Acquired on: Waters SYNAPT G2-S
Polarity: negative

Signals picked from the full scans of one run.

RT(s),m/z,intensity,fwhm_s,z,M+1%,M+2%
655,886.452,1.5e3,49,-,-,-
655,911.454,1.3e3,39,-,-,-
655,820.510,1.3e3,13,-,-,-
655,889.429,1.2e3,13,-,-,-
655,489.276,1.1e3,7,-,-,-
655,820.414,1.1e3,27,-,-,-
655,819.535,1.1e3,6,-,-,-
655,751.531,1.1e3,17,-,-,-
655,876.475,1.0e3,13,-,-,-
655,831.440,9.5e2,35,-,-,-
655,869.531,9.2e2,18,-,-,-
655,984.486,9.2e2,5,-,-,-
655,888.452,8.4e2,11,-,-,-
655,437.266,6.2e2,37,-,-,-
655,690.474,5.7e2,5,-,-,-
656,848.529,1.5e3,20,-,-,-
656,816.529,1.5e3,20,-,-,-
656,692.457,8.9e2,69,-,-,-
656,874.554,8.9e2,10,-,-,-
656,862.428,8.1e2,21,-,-,-
656,647.470,7.6e2,31,-,-,-
656,769.550,4.9e2,9,-,-,-
657,887.461,1.4e3,14,-,-,-
657,824.548,1.1e3,31,-,-,-
657,744.487,8.3e2,44,-,-,-
657,789.407,7.0e2,12,-,-,-
657,750.498,6.7e2,16,-,-,-
658,765.525,1.1e3,11,-,-,-
658,688.490,9.0e2,23,-,-,-
658,778.406,8.8e2,30,-,-,-
659,891.464,1.3e3,5,-,-,-
659,606.457,1.1e3,6,-,-,-
659,822.541,1.1e3,9,-,-,-
659,792.559,9.5e2,6,-,-,-
659,817.450,7.9e2,10,-,-,-
659,967.460,7.3e2,30,-,-,-
659,339.199,6.9e2,7,-,-,-
661,808.536,1.4e3,15,-,-,-
661,875.467,1.4e3,25,-,-,-
661,619.476,9.9e2,37,-,-,-
661,849.540,9.8e2,27,-,-,-
661,550.482,6.1e2,10,-,-,-
661,861.421,5.5e2,7,-,-,-
662,933.444,1.6e3,17,-,-,-
662,586.451,1.4e3,53,-,-,-
662,822.518,1.4e3,20,-,-,-
662,350.237,1.1e3,36,-,-,-
662,657.544,8.9e2,71,-,-,-
662,870.555,8.3e2,11,-,-,-
662,912.459,7.8e2,14,-,-,-
662,877.540,7.5e2,21,-,-,-
662,805.521,5.6e2,9,-,-,-
663,839.434,1.5e3,40,-,-,-
663,868.519,9.8e2,32,-,-,-
664,842.437,9.6e2,21,-,-,-
664,863.608,7.1e2,9,-,-,-
664,755.509,6.4e2,5,-,-,-
665,839.498,9.8e2,26,-,-,-
665,793.555,8.3e2,25,-,-,-
665,705.509,8.0e2,22,-,-,-
665,837.419,6.8e2,35,-,-,-
666,817.557,1.5e3,47,-,-,-
666,845.542,1.1e3,11,-,-,-
666,891.457,1.1e3,25,-,-,-
666,788.535,8.7e2,18,-,-,-
666,865.552,8.6e2,9,-,-,-
666,791.501,7.7e2,13,-,-,-
667,801.527,1.3e3,42,-,-,-
667,781.529,1.1e3,35,-,-,-
667,830.504,7.1e2,19,-,-,-
667,784.549,6.9e2,10,-,-,-
667,484.275,6.8e2,15,-,-,-
667,773.499,6.2e2,9,-,-,-
667,812.424,6.0e2,8,-,-,-
668,815.545,1.1e3,41,-,-,-
668,887.452,1.1e3,28,-,-,-
668,858.676,7.9e2,45,-,-,-
668,831.443,7.5e2,20,-,-,-
668,781.505,6.9e2,11,-,-,-
668,795.544,6.3e2,15,-,-,-
668,840.539,5.9e2,10,-,-,-
669,756.517,1.5e3,45,-,-,-
669,591.448,1.2e3,21,-,-,-
669,787.505,1.1e3,10,-,-,-
669,701.508,1.0e3,28,-,-,-
669,311.169,7.2e2,12,-,-,-
669,777.553,7.0e2,13,-,-,-
669,776.586,6.1e2,11,-,-,-
669,706.475,6.1e2,16,-,-,-
670,821.527,1.1e3,8,-,-,-
670,861.449,8.4e2,21,-,-,-
670,754.503,8.1e2,50,-,-,-
670,818.586,8.1e2,11,-,-,-
670,891.632,7.4e2,22,-,-,-
670,805.541,6.6e2,10,-,-,-
670,850.548,6.1e2,7,-,-,-
672,841.446,1.6e3,22,-,-,-
672,846.435,1.5e3,13,-,-,-
672,761.500,1.5e3,15,-,-,-
672,718.504,1.4e3,27,-,-,-
